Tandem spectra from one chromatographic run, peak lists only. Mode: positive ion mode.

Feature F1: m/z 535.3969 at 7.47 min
535.3964:100.0,533.3758:7.8,514.8297:8.0,
448.4372:5.5,335.2581:7.2,334.1219:8.6,
315.2759:8.9,313.2758:6.4,281.0473:7.5,
279.1522:8.3,223.1308:16.6,205.1831:6.4,
161.1389:6.6,151.1523:6.9

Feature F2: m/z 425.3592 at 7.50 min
425.3543:87.2,423.3203:100.0,422.4767:4.4,
409.2962:5.4,408.2910:5.6,407.3042:7.0,
391.2990:4.4,338.2126:4.9,285.2648:6.5,
219.1829:6.3,203.1796:5.1,156.0979:8.2

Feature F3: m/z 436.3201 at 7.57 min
436.3204:100.0,434.2694:5.2,433.3799:5.2,
421.2973:4.1,420.2905:9.3,380.2517:11.2,
267.2352:6.7,149.0202:5.0

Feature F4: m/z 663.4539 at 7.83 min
663.4463:7.1,608.3879:8.1,607.3954:20.6,
604.2296:4.9,554.4258:4.5,552.3317:21.6,
551.3214:54.2,497.2810:19.1,496.2598:16.5,
495.2637:100.0,440.2013:29.1,439.2060:59.5,
412.4625:4.9,384.1393:8.3,383.1418:38.7,
327.0765:4.3,307.1047:12.0,251.0436:9.2

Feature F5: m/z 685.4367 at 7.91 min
685.4327:100.0,682.4423:3.7

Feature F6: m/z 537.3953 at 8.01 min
537.3922:100.0,333.1197:5.0,320.1376:6.1,
293.7773:4.3,270.3175:4.8

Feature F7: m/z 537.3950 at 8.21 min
537.3909:100.0,480.5209:15.7,474.7538:17.4,
359.0481:6.6,357.0580:9.4,344.9731:10.8,
300.0630:13.6,299.0587:45.3,283.9731:7.0,
282.2785:6.6,282.0750:12.9,281.0464:26.5,
239.1017:7.3,225.0430:9.4,223.0870:9.4,
167.0542:16.7,149.0433:11.2,73.0476:9.1

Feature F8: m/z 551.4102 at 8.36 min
551.4073:100.0,549.4020:17.6,547.6907:26.7,
509.3627:18.3,505.4286:15.3,381.1186:21.4,
369.2664:19.8,299.3542:19.1,298.3397:25.2,
258.1548:16.0,242.9518:14.5,213.1475:24.4,
168.9338:14.5,123.1088:32.0

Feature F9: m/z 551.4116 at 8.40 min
549.2722:66.7,381.1056:93.3,299.3426:86.7,
298.3399:100.0,240.9541:100.0

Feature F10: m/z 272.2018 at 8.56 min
272.2027:100.0,270.1835:48.9,198.1411:8.4,
187.0583:8.2,186.0919:4.5,185.0790:5.0,
184.0743:19.3,175.0610:6.1,172.0757:18.0,
168.0823:12.3,160.0681:9.8,159.0673:33.6

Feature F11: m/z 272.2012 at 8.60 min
272.2001:100.0,270.1862:35.6,198.0870:7.0,
186.0840:14.3,185.0796:10.3,184.0738:32.5,
180.0890:9.4,172.0743:14.3,169.0827:6.4,
168.0721:5.2,161.0659:8.8,160.0643:6.1,
159.0673:27.3,156.0735:13.4,120.0445:7.3

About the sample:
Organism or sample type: Pseudomonas aeruginosa
Mass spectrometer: microTOF LC
Strain: PA14
Genotype: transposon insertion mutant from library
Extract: ethyl acetate/methanol
Study: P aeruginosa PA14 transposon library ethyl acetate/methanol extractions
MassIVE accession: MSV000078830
